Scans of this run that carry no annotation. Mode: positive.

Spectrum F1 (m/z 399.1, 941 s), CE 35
<peaks>
[185.1,137]
[237.2,562]
[351.1,999]
[374.7,58]
[381.2,124]
[384.1,61]
</peaks>

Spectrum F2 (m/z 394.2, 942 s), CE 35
<peaks>
[167.1,52]
[179.1,70]
[181.0,24]
[196.8,49]
[209.1,176]
[259.2,34]
[277.0,51]
[305.2,36]
[310.9,999]
[323.0,725]
[339.1,22]
[339.8,92]
[340.8,767]
[358.7,34]
[376.0,54]
</peaks>

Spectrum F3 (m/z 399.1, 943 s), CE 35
<peaks>
[185.1,120]
[203.1,46]
[237.1,505]
[351.1,999]
[374.7,29]
[381.3,96]
[384.1,34]
</peaks>

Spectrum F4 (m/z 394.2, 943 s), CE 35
<peaks>
[167.1,56]
[179.2,83]
[181.0,20]
[196.9,83]
[209.1,165]
[259.2,34]
[277.2,76]
[305.1,34]
[311.0,999]
[323.0,601]
[339.0,21]
[340.1,218]
[340.9,594]
[358.9,32]
[376.0,51]
</peaks>

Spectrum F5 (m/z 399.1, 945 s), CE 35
<peaks>
[185.1,141]
[237.2,523]
[351.1,999]
[374.6,54]
[381.2,126]
[384.2,54]
</peaks>

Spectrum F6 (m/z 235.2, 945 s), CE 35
<peaks>
[86.1,999]
</peaks>

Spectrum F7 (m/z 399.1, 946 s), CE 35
<peaks>
[185.1,116]
[203.2,38]
[237.1,528]
[251.2,21]
[317.9,30]
[351.2,999]
[353.1,24]
[374.7,21]
[381.2,134]
[384.2,52]
</peaks>

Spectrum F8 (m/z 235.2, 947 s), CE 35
<peaks>
[86.1,999]
</peaks>

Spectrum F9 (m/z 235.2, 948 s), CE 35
<peaks>
[86.1,999]
</peaks>

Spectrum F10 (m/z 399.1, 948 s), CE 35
<peaks>
[185.1,101]
[203.1,31]
[237.1,487]
[330.9,29]
[351.1,999]
[352.8,23]
[381.1,113]
[384.2,47]
</peaks>

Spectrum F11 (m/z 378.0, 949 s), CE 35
<peaks>
[310.0,999]
</peaks>

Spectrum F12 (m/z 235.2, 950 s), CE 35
<peaks>
[86.1,999]
</peaks>

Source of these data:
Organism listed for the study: Hevea brasiliensis
Mass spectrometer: LTQ-FT (Thermo Fisher Scientific)
This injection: isolate: KDRI2022_MSR1_SSP002; organism: Hevea brasiliensis; tissue: leaf
Data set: Hevea brasiliensis leaf metabolite analysis
Accession: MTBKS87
